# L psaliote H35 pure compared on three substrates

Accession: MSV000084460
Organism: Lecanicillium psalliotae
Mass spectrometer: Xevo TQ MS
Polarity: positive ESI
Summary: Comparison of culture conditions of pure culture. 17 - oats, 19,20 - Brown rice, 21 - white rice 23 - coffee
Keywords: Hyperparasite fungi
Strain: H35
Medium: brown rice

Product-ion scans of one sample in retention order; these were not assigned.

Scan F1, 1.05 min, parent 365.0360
214.9656 108
218.0576 223
219.9700 317
232.9758 999
233.9772 175
235.9639 396
236.1155 130
236.9949 108
237.9620 175
252.0064 99
276.9706 185
277.0281 140
281.9928 132
283.0230 134
295.0050 116
299.0662 162
300.0485 135
305.0112 148
321.0189 274
347.0528 300
347.0736 112
348.0586 104

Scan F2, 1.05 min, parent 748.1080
383.0156 97
410.0158 89
421.9653 91
422.4556 217
437.0594 136
462.9903 115
464.0569 543
482.0630 743
482.0925 122
482.9767 87
483.0646 264
484.0348 118
485.0320 125
506.9803 106
507.9774 302
523.9841 80
524.9817 999
525.9871 312
526.0472 184
542.9868 186
587.3221 162
719.5172 99

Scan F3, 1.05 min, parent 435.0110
155.9885 85
183.9747 128
183.9861 180
184.9888 107
204.0179 92
211.9749 188
224.0115 120
229.9875 701
230.9871 193
275.9745 97
305.0255 143
321.0142 236
330.0062 137
331.0077 85
347.0113 277
357.9997 195
358.9951 109
361.0428 97
373.0185 84
376.0112 999
377.0107 474
378.0047 137

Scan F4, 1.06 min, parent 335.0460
128.0268 109
210.0546 115
224.0177 145
230.9590 165
232.0183 266
232.9827 117
233.9930 153
250.0272 249
252.0043 631
271.0765 97
272.0747 272
273.0765 201
273.0937 84
276.9710 98
277.9751 246
290.0806 85
293.0402 85
294.0236 134
316.0609 482
317.0333 153
317.0638 999
318.0750 126

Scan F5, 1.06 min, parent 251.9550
126.0550 98
136.0767 79
144.9640 155
162.0505 133
164.9870 60
167.0239 88
168.9986 105
173.9847 79
181.0285 126
190.0060 237
194.9581 79
195.9568 72
196.0302 78
196.9644 59
199.0385 79
200.0090 60
211.0153 399
211.0579 140
212.0201 91
212.0796 143
233.9974 999
234.9993 213

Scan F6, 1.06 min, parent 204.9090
79.0287 46
104.9361 45
133.9358 115
133.9468 49
144.0414 55
145.0449 110
158.9549 965
160.9529 999
161.0578 62
161.9561 64
162.0498 66
163.0586 121
164.0343 183
165.0180 95
166.9614 47
171.1170 77
179.0318 81
182.9974 56
186.0753 54
188.0302 91
188.0411 181
191.0310 208

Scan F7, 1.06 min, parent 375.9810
102.9902 223
128.0306 267
146.0320 162
170.0431 273
172.0151 194
184.9933 136
212.9829 119
214.0293 291
271.0639 964
272.0705 184
274.0033 113
289.0828 197
297.9211 113
303.0129 174
315.0524 999
316.0661 236
317.0210 181
330.0122 566
333.0598 153
333.0733 126
337.1745 147
358.9889 144

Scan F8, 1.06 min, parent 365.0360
83.0514 240
181.0319 148
189.9888 296
191.9830 521
232.9770 999
249.0329 155
250.0268 196
276.0637 166
276.9568 159
277.9581 180
277.9798 300
278.0149 151
300.0476 599
300.0740 180
321.0123 315
321.0292 313
327.0407 229
346.0493 638
346.0657 235
347.0502 541
347.0663 366
348.0648 332

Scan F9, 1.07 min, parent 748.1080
321.0217 106
335.0294 169
396.0034 99
409.0606 176
413.4625 112
414.4521 99
423.9495 171
436.0590 173
464.0547 265
473.0256 108
480.9919 179
482.0602 538
482.9730 176
483.0512 139
485.0518 146
506.9550 599
524.9788 999
525.9805 125
526.9972 207
542.9970 142
579.3901 231
655.9695 178

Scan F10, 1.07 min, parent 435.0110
137.9771 70
165.9729 100
183.9814 270
193.9680 80
211.9766 247
229.9886 641
230.9887 101
254.9953 80
272.9994 108
273.0102 219
301.0038 81
321.0247 202
327.0092 86
330.0057 275
347.0064 314
348.0067 81
358.0005 130
376.0133 999
377.0040 196
377.0212 192
379.0001 74
394.0179 86

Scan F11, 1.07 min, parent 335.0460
188.0363 118
208.9716 169
230.9599 278
232.0193 156
233.9980 322
250.0218 238
252.0091 999
253.0135 137
272.0621 439
272.0803 360
273.0389 193
274.0515 235
279.0061 118
289.0763 232
290.0794 214
294.0276 193
298.0659 241
316.0551 255
316.0747 298
317.0315 244
317.0644 827
319.9806 146

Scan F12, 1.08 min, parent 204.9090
108.1160 57
113.0271 52
122.0294 89
131.9467 52
133.9453 70
145.0088 42
145.0462 84
147.0605 53
158.9536 999
159.9591 79
160.9530 695
162.0569 93
163.0577 179
163.9951 46
164.0682 50
165.0172 72
167.0213 44
167.9962 85
178.0474 43
186.0248 42
188.0441 139
191.0355 200

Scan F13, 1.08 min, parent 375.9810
128.0301 116
146.0435 77
170.0396 201
207.9662 68
214.0289 261
219.9688 89
271.0641 873
272.0580 49
275.9883 48
277.9770 61
289.0761 123
290.0753 81
302.0086 125
307.0894 88
315.0563 999
316.0506 135
317.0255 47
329.9833 40
330.0107 189
333.0621 215
357.9977 112
360.9928 41

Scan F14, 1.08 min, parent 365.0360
160.0680 115
191.0556 96
202.0482 164
219.0180 127
225.0030 284
227.1147 159
232.9757 125
234.0905 118
277.0351 113
278.9611 100
281.0332 103
284.0638 228
300.0318 114
300.0449 416
300.0705 150
321.0185 169
333.0242 100
346.0545 520
346.0765 255
347.0628 999
348.0558 174
349.0126 117

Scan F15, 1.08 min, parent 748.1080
222.0378 178
224.0212 264
320.9898 286
357.9605 172
412.4599 184
432.0468 218
464.0571 669
465.0621 609
480.9860 184
482.0587 851
483.0824 159
484.0412 191
484.0820 221
492.7639 203
506.9677 291
524.9780 999
525.9844 708
526.0431 323
526.9810 259
527.9489 179
543.9998 262
699.8767 184

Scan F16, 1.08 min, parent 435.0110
155.9889 100
165.9691 61
183.9828 280
211.9759 185
226.9906 51
229.9878 743
262.9255 50
273.0008 90
286.0298 64
321.0221 55
330.0042 243
331.0022 104
347.0097 388
348.0141 78
355.0026 102
355.0228 56
357.9969 143
373.0231 115
375.0074 123
376.0098 999
377.0122 342
379.0014 53

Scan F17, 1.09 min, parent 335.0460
173.0212 181
182.9788 243
206.1033 240
226.9892 163
232.0172 342
233.9914 190
234.0063 147
250.0240 221
252.0051 403
272.0687 999
273.0458 392
273.0657 155
276.9627 294
290.2926 167
293.0282 271
295.0651 139
298.0390 515
298.0653 326
300.0323 153
316.0573 780
316.0763 322
317.0665 211

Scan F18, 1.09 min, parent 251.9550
79.0556 140
120.9982 250
122.0160 110
123.0368 99
152.0070 123
162.0595 175
165.9820 319
166.9816 630
167.0290 366
169.0008 512
170.0108 118
170.0403 205
181.0305 112
183.0208 322
195.9952 106
201.0381 103
207.0681 150
211.0163 999
213.9808 133
233.9959 329
234.0057 369
234.9993 348

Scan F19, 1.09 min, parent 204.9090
79.0289 178
95.0512 326
105.0325 139
124.9676 96
131.9400 125
133.9339 221
145.0488 119
148.0585 122
148.1411 272
158.9551 778
160.0445 108
160.9537 999
161.9449 169
163.0588 301
170.0461 88
186.0356 88
186.0702 278
188.0416 472
188.0551 252
190.0676 150
190.9991 130
191.0307 360

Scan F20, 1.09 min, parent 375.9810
128.0223 112
146.0403 135
170.0395 398
172.0175 259
188.0534 126
214.0296 319
233.9815 63
235.9573 88
248.0141 57
271.0639 861
272.0675 163
277.9765 90
289.0788 166
302.0123 103
315.0575 999
316.0569 126
317.0566 87
319.0488 77
330.0094 347
333.0729 164
358.0051 83
359.0135 108

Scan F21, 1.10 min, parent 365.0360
226.0476 178
232.9765 217
236.9714 94
250.0952 160
261.9826 152
262.0201 99
277.0379 94
277.0597 252
277.9808 220
300.0423 442
300.0809 278
305.0391 105
318.0379 131
321.0149 97
323.0167 107
328.0428 166
332.0126 301
346.0497 428
346.0690 262
347.0623 999
347.0898 142
350.0052 131

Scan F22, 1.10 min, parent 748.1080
106.0612 75
162.0560 98
413.4728 235
420.0551 72
422.9659 72
423.9763 82
464.0242 85
464.0486 161
465.0649 108
480.9728 93
482.0665 420
482.9710 122
484.0400 85
496.9894 102
504.4626 171
506.9729 123
515.9691 93
524.9834 999
525.9813 105
539.0615 72
589.0193 87
646.4570 79

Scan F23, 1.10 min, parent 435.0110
155.9863 67
165.9761 62
183.9812 520
193.9662 85
200.9844 75
211.9783 243
229.9860 755
230.9890 59
231.0411 60
272.0005 151
273.0105 80
321.0150 95
330.0044 241
342.0587 67
347.0089 389
355.0155 58
356.9883 59
357.9960 203
373.0260 150
375.0060 98
376.0102 999
377.0131 274

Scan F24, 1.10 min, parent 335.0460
157.9837 183
186.9727 293
206.1027 186
248.9831 175
252.0171 199
252.0392 187
258.9513 220
258.9659 173
272.0650 999
273.0468 397
276.9631 209
276.9817 170
277.9725 229
279.0115 200
297.0279 182
298.0359 320
298.0536 341
298.0704 195
316.0462 170
316.0645 423
317.0203 398
317.0663 470

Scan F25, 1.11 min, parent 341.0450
141.9944 63
155.0269 46
183.0204 77
210.9657 37
233.0747 147
249.0696 734
250.0679 61
250.0865 33
251.0781 30
252.0281 112
257.0226 51
261.0683 33
277.0660 260
279.0807 46
295.0757 999
296.0786 177
298.0367 196
298.0670 40
299.0383 31
305.0625 44
323.0694 154
326.0547 64

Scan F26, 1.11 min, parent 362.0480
156.0217 26
200.0103 39
260.0134 22
271.0656 48
279.0249 19
282.0680 65
298.0644 674
299.0486 44
299.0674 118
300.0420 23
300.0612 33
315.0548 38
316.0768 95
317.0733 25
326.0567 120
327.0571 27
344.0701 999
345.0716 170
346.0485 56
346.0750 22
347.0490 17
347.0634 28

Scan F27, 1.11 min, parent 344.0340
141.9918 179
142.9946 97
166.9890 74
182.9746 145
183.0203 296
228.9706 82
228.9877 107
252.0290 273
261.9772 78
279.0152 100
280.0238 181
282.0646 110
297.0247 96
298.0379 999
298.0695 409
299.0364 208
299.0657 119
300.0309 135
300.0633 102
326.0526 120
326.0685 113
327.0621 110

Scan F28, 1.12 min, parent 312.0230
126.0480 36
165.9890 45
180.0901 120
208.9876 36
220.0549 60
222.0694 748
223.0734 73
233.9895 45
240.0766 105
249.0686 35
250.0264 43
250.0654 243
252.0071 43
266.0581 999
267.0655 96
268.0700 208
273.0031 56
286.0766 38
294.0367 80
294.0577 180
295.0517 36
298.0636 518

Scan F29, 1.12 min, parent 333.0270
164.0622 19
174.0339 31
188.0345 22
204.0202 17
204.0328 27
222.0339 20
237.0847 16
247.9915 20
252.0085 19
271.0648 879
272.0682 131
273.0432 21
289.0750 189
289.0899 38
290.0810 19
291.0809 25
298.0672 72
315.0546 999
316.0577 142
316.0704 57
317.0338 39
317.0746 22

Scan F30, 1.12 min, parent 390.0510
139.0293 78
147.0248 45
167.0259 328
183.0236 954
184.0227 90
201.0353 87
211.0151 434
229.0283 999
268.7078 73
298.0660 593
299.0655 79
316.0715 76
326.0601 213
328.0367 50
328.9336 45
344.0706 951
345.0727 160
346.0464 81
352.0354 74
362.0693 146
362.0905 102
372.0621 73
